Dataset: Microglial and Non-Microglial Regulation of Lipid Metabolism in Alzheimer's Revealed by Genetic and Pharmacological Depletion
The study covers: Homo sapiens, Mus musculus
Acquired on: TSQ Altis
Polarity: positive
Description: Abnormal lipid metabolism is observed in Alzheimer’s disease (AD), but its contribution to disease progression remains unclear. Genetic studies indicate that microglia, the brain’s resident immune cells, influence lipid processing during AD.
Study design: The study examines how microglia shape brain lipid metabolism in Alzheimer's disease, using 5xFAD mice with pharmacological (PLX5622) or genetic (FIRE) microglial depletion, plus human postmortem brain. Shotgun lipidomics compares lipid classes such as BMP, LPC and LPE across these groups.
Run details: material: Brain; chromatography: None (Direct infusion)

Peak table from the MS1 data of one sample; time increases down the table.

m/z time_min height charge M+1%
644.9 5.08 3.3e5 - -
847.5 5.10 6.2e5 - -
691.4 5.11 4.8e5 - -
675.3 5.12 5.2e5 - -
645.8 5.12 3.7e5 - -
649.3 5.12 3.1e5 - -
668.2 5.18 3.0e5 - -
988.6 5.20 3.0e5 1 60
709.4 5.22 4.7e5 - -
916.5 5.22 4.2e5 - -
623.4 5.22 3.0e5 - -
856.6 5.23 4.4e5 - -
858.1 5.23 3.2e5 - -
804.3 5.23 3.1e5 - -
980.4 5.24 3.8e5 - -
710.4 5.26 6.2e5 - -
611.3 5.28 3.6e5 - -
779.7 5.31 5.3e5 - -
656.3 5.32 3.7e5 - -
733.4 5.32 3.3e5 - -
687.0 5.32 3.2e5 - -
603.1 5.32 3.0e5 - -
718.4 5.32 2.9e5 - -
753.6 5.34 5.8e5 - -
647.4 5.35 4.7e5 - -
646.3 5.35 3.6e5 - -
620.5 5.35 3.1e5 - -
951.2 5.35 3.0e5 - -
750.8 5.36 3.5e5 - -
644.4 5.38 5.3e5 - -
897.5 5.38 4.7e5 - -
746.8 5.39 3.6e5 - -
749.0 5.39 3.5e5 - -
601.0 5.40 4.1e5 1 51
777.5 5.42 6.2e5 - -
643.5 5.42 4.6e5 - -
752.0 5.42 3.3e5 - -
966.6 5.43 4.0e5 - -
997.1 5.46 3.1e5 - -
996.5 5.46 3.0e5 1 84
642.8 5.48 3.4e5 - -
610.2 5.48 3.0e5 - -
921.4 5.50 5.9e5 - -
705.5 5.50 4.0e5 - -
823.2 5.50 3.2e5 - -
698.4 5.51 5.1e5 - -
699.4 5.51 4.2e5 - -
655.0 5.51 3.1e5 - -
948.7 5.54 4.4e5 - -
703.7 5.54 3.1e5 - -
751.4 5.56 4.8e5 - -
935.8 5.58 3.6e5 - -
633.3 5.59 3.9e5 - -
632.3 5.59 3.5e5 - -
645.6 5.60 4.5e5 - -
758.0 5.60 3.3e5 - -
885.5 5.60 2.9e5 - -
901.7 5.62 7.2e5 - -
626.3 5.62 3.7e5 - -
728.7 5.62 3.2e5 - -
980.5 5.63 3.1e5 - -
862.6 5.63 3.0e5 - -
649.4 5.64 3.2e5 - -
731.4 5.66 6.2e5 1 71
730.6 5.66 4.4e5 - -
844.8 5.66 3.0e5 - -
871.5 5.66 3.0e5 - -
907.4 5.68 4.5e5 1 66
906.5 5.68 4.0e5 - -
715.4 5.70 3.2e5 - -
686.8 5.71 3.2e5 - -
668.5 5.72 4.1e5 - -
645.7 5.72 3.0e5 - -
822.0 5.74 3.3e5 - -
698.9 5.74 3.1e5 - -
627.8 5.75 3.4e5 - -
628.6 5.75 3.3e5 - -
830.2 5.75 3.1e5 - -
604.3 5.75 3.0e5 - -
684.0 5.78 3.3e5 - -
640.3 5.79 3.7e5 - -
635.3 5.80 5.5e5 - -
904.5 5.80 3.5e5 - -
707.1 5.80 3.2e5 - -
732.9 5.82 3.4e5 - -
697.6 5.83 3.2e5 - -
630.4 5.85 4.4e5 - -
747.0 5.85 3.1e5 - -
756.2 5.85 3.0e5 - -
629.9 5.85 3.0e5 - -
882.5 5.86 3.9e5 - -
993.5 5.86 3.0e5 - -
746.6 5.89 4.9e5 - -
612.4 5.89 4.3e5 - -
611.2 5.89 3.6e5 - -
710.5 5.91 5.1e5 - -
846.5 5.91 4.1e5 - -
613.4 5.91 3.0e5 - -
751.7 5.95 2.9e5 - -
746.2 5.97 3.7e5 - -
835.2 5.99 4.1e5 - -
641.5 5.99 4.0e5 - -
779.1 6.01 5.5e5 - -
671.3 6.02 5.8e5 - -
785.8 6.02 3.1e5 - -
615.2 6.03 5.4e5 - -
616.3 6.03 3.8e5 - -
778.2 6.05 5.2e5 - -
663.6 6.06 6.7e5 - -
786.3 6.09 4.6e5 - -
622.3 6.09 4.6e5 - -
989.3 6.10 3.6e5 1 61
888.5 6.11 3.0e5 - -
961.7 6.13 5.2e5 - -
896.7 6.13 3.0e5 - -
664.5 6.15 4.0e5 - -
873.4 6.15 3.2e5 - -
611.1 6.17 3.6e5 - -
933.5 6.17 3.1e5 1 78
858.5 6.18 4.9e5 - -
857.5 6.18 4.5e5 - -
662.5 6.18 4.1e5 - -
996.3 6.19 4.5e5 - -
686.8 6.21 3.4e5 - -
752.4 6.22 4.7e5 - -
640.4 6.22 3.8e5 - -
649.3 6.22 3.1e5 - -
869.6 6.23 5.8e5 - -
641.6 6.23 4.1e5 - -
846.5 6.23 3.6e5 - -
751.9 6.25 3.1e5 - -
830.1 6.25 2.9e5 - -
650.3 6.27 4.7e5 - -
698.4 6.27 3.4e5 - -
653.6 6.27 3.3e5 - -
657.7 6.29 3.6e5 - -
656.4 6.29 3.2e5 - -
938.5 6.30 4.4e5 - -
600.9 6.30 3.4e5 - -
603.1 6.30 3.2e5 - -
670.6 6.30 3.0e5 - -
870.5 6.30 2.9e5 - -
690.4 6.31 3.4e5 - -
642.7 6.31 3.1e5 - -
874.1 6.33 3.3e5 - -
684.9 6.35 3.0e5 - -
654.5 6.37 4.4e5 - -
831.5 6.37 4.1e5 - -
885.8 6.37 3.0e5 - -
853.1 6.37 2.9e5 - -
916.3 6.38 4.3e5 - -
615.0 6.38 4.1e5 - -
778.8 6.39 3.1e5 - -
633.3 6.41 3.5e5 - -
954.5 6.42 3.3e5 - -
953.2 6.42 3.0e5 - -
826.5 6.43 4.9e5 - -
629.4 6.43 3.5e5 - -
828.8 6.43 3.2e5 - -
747.7 6.45 3.4e5 - -
933.6 6.46 3.8e5 - -
710.3 6.46 3.5e5 - -
703.8 6.46 3.2e5 - -
640.8 6.46 3.2e5 - -
705.6 6.46 3.0e5 - -
801.7 6.47 3.6e5 - -
642.3 6.50 5.2e5 - -
706.3 6.50 3.0e5 - -
865.4 6.51 4.0e5 - -
844.8 6.51 3.1e5 - -
846.6 6.53 3.2e5 - -
773.6 6.58 3.3e5 - -
663.4 6.59 6.5e5 - -
804.9 6.59 3.1e5 - -
732.7 6.59 2.9e5 - -
623.4 6.61 3.3e5 - -
831.5 6.61 3.3e5 - -
827.0 6.63 3.2e5 - -
620.6 6.65 4.3e5 - -
621.7 6.65 3.0e5 - -
754.1 6.66 5.8e5 - -
744.6 6.66 3.2e5 - -
986.4 6.66 3.1e5 1 68
969.7 6.67 3.1e5 - -
685.6 6.70 3.3e5 - -
928.9 6.71 3.0e5 - -
601.5 6.71 3.0e5 - -
643.6 6.73 4.0e5 - -
691.5 6.73 3.5e5 - -
747.6 6.73 3.0e5 - -
875.2 6.73 2.9e5 - -
605.2 6.77 4.2e5 - -
830.2 6.79 3.2e5 - -
750.2 6.79 3.0e5 1 38
927.6 6.81 4.2e5 - -
730.7 6.81 3.3e5 - -
778.4 6.83 5.3e5 - -
603.3 6.85 7.2e5 - -
605.0 6.85 3.5e5 - -
715.5 6.86 3.1e5 - -
